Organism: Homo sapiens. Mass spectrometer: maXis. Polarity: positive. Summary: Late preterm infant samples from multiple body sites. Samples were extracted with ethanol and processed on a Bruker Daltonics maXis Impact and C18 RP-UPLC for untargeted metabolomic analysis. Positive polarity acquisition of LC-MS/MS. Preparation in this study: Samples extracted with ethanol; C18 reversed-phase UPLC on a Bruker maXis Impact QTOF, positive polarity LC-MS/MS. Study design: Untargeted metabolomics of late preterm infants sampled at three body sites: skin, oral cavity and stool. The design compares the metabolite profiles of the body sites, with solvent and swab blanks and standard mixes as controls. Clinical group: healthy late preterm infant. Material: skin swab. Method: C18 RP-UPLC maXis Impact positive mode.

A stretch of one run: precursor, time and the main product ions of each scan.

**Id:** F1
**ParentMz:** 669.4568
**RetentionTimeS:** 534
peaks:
pic 169.0145 / 4.5, pic 215.0211 / 4.1, pic 271.0856 / 4.9,
pic 325.2017 / 4.1, pic 365.1376 / 6.1, pic 621.4280 / 3.1,
pic 666.5141 / 3.4, pic 667.4196 / 14.4, pic 667.5112 / 5.7,
pic 669.4580 / 100.0

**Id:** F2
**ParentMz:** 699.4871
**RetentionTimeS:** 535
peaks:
pic 117.0931 / 1.1, pic 175.1390 / 0.8, pic 311.2982 / 0.8,
pic 337.1107 / 0.7, pic 384.3399 / 0.8, pic 447.3006 / 0.9,
pic 505.3399 / 1.6, pic 563.3895 / 1.1, pic 679.4743 / 1.0,
pic 699.4867 / 100.0

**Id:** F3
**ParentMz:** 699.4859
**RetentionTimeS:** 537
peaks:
pic 117.0927 / 1.4, pic 175.1348 / 0.9, pic 215.1487 / 0.5,
pic 313.2055 / 0.8, pic 337.1066 / 0.9, pic 371.2495 / 0.5,
pic 389.2605 / 0.8, pic 447.2994 / 1.3, pic 505.3411 / 0.8,
pic 563.3914 / 1.0, pic 621.4291 / 0.8, pic 679.4575 / 0.7,
pic 697.4861 / 0.7, pic 699.4866 / 100.0

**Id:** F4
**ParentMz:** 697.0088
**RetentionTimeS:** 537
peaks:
pic 115.0762 / 36.7, pic 117.0916 / 77.4, pic 157.1074 / 27.6,
pic 157.1263 / 37.7, pic 175.1355 / 100.0, pic 186.1253 / 50.5,
pic 233.1803 / 44.8, pic 313.2050 / 52.5, pic 331.2071 / 41.4,
pic 337.1066 / 42.4, pic 389.2584 / 56.9, pic 445.2838 / 28.6,
pic 447.2990 / 67.0, pic 505.3408 / 63.3, pic 506.3504 / 38.4,
pic 563.3909 / 77.4, pic 621.4321 / 74.4, pic 661.4614 / 28.6,
pic 679.4785 / 50.8, pic 693.4572 / 32.7, pic 694.4542 / 34.7,
pic 695.4880 / 65.7

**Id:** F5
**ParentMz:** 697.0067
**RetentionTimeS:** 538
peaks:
pic 117.0926 / 56.4, pic 157.1063 / 56.7, pic 175.1345 / 46.6,
pic 186.1262 / 27.9, pic 337.1053 / 39.9, pic 371.2513 / 25.5,
pic 389.2594 / 60.1, pic 447.3005 / 78.5, pic 448.2963 / 27.9,
pic 505.3405 / 100.0, pic 506.3441 / 28.2, pic 561.3719 / 29.4,
pic 563.3904 / 37.7, pic 621.4236 / 39.6, pic 679.4703 / 33.7,
pic 693.4636 / 66.6, pic 694.4645 / 31.3, pic 695.4796 / 31.3

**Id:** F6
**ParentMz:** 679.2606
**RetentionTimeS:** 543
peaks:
pic 108.0876 / 6.2, pic 115.0755 / 3.1, pic 117.0918 / 6.0,
pic 337.1111 / 49.1, pic 338.1131 / 9.2, pic 364.3649 / 5.7,
pic 365.1411 / 100.0, pic 366.1452 / 21.5, pic 367.1478 / 3.9,
pic 381.3908 / 21.8, pic 382.3908 / 3.9, pic 645.6398 / 21.1,
pic 646.6389 / 7.6, pic 677.4565 / 8.1

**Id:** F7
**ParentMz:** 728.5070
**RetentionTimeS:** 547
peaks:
pic 115.0787 / 0.7, pic 117.0911 / 1.1, pic 157.1087 / 0.6,
pic 175.1360 / 0.9, pic 186.1235 / 0.7, pic 215.1456 / 0.7,
pic 331.2122 / 0.7, pic 337.1100 / 1.2, pic 389.2594 / 1.6,
pic 447.2995 / 1.7, pic 505.3376 / 1.4, pic 506.3486 / 0.6,
pic 563.3848 / 1.6, pic 564.3939 / 0.8, pic 621.4324 / 1.7,
pic 679.4628 / 1.6, pic 724.9684 / 1.4, pic 725.5085 / 10.2,
pic 725.6110 / 0.7, pic 725.8380 / 9.1, pic 725.9988 / 0.7,
pic 726.1813 / 4.3, pic 726.3231 / 0.7, pic 726.5083 / 2.7,
pic 726.8462 / 1.6, pic 728.5067 / 100.0

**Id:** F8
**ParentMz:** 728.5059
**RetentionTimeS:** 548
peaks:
pic 117.0933 / 1.2, pic 157.1045 / 1.4, pic 175.1347 / 0.8,
pic 186.1247 / 0.7, pic 389.2534 / 1.3, pic 447.3005 / 1.7,
pic 505.3388 / 0.9, pic 563.3760 / 0.7, pic 621.4347 / 1.3,
pic 679.4738 / 1.2, pic 724.9819 / 1.1, pic 725.5046 / 4.1,
pic 725.8411 / 3.3, pic 726.1757 / 3.7, pic 726.5106 / 2.0,
pic 726.8362 / 0.7, pic 728.5065 / 100.0

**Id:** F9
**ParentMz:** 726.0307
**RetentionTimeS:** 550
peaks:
pic 108.0862 / 24.6, pic 115.0743 / 18.2, pic 117.0907 / 47.7,
pic 175.1359 / 39.8, pic 186.1285 / 36.6, pic 215.1481 / 27.1,
pic 233.1771 / 28.7, pic 255.1608 / 20.8, pic 331.2201 / 23.0,
pic 337.1105 / 80.6, pic 389.2609 / 57.8, pic 390.2646 / 24.4,
pic 447.3020 / 100.0, pic 448.3058 / 18.0, pic 504.3260 / 19.2,
pic 505.3450 / 58.4, pic 506.3375 / 19.6, pic 563.3818 / 68.1,
pic 621.4133 / 26.1, pic 622.4380 / 21.0, pic 679.4883 / 27.9,
pic 723.4083 / 72.1, pic 723.5958 / 20.6, pic 724.4050 / 47.9,
pic 724.4946 / 40.2

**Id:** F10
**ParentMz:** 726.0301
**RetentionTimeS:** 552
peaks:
pic 115.0774 / 29.7, pic 117.0904 / 21.2, pic 175.1365 / 21.4,
pic 186.1259 / 57.2, pic 215.1459 / 17.4, pic 233.1798 / 31.0,
pic 244.1724 / 30.6, pic 313.1967 / 18.8, pic 331.2142 / 23.9,
pic 337.1067 / 100.0, pic 338.1070 / 23.9, pic 389.2520 / 44.0,
pic 447.2994 / 50.4, pic 503.3211 / 24.8, pic 505.3404 / 62.9,
pic 506.3472 / 17.6, pic 563.3801 / 38.6, pic 621.4319 / 36.8,
pic 622.4148 / 18.5, pic 679.4852 / 23.9, pic 680.4702 / 30.6,
pic 723.4045 / 62.9, pic 723.6136 / 26.3, pic 724.3976 / 27.0,
pic 724.4703 / 23.4

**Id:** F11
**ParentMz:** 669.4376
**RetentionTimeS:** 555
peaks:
pic 646.4304 / 7.7, pic 646.9393 / 6.9, pic 667.4128 / 16.3,
pic 669.4377 / 100.0

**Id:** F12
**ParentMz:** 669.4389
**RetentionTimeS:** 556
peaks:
pic 87.0430 / 3.8, pic 325.2009 / 4.7, pic 365.1379 / 6.7,
pic 646.4332 / 6.3, pic 667.4078 / 13.5, pic 669.4376 / 100.0
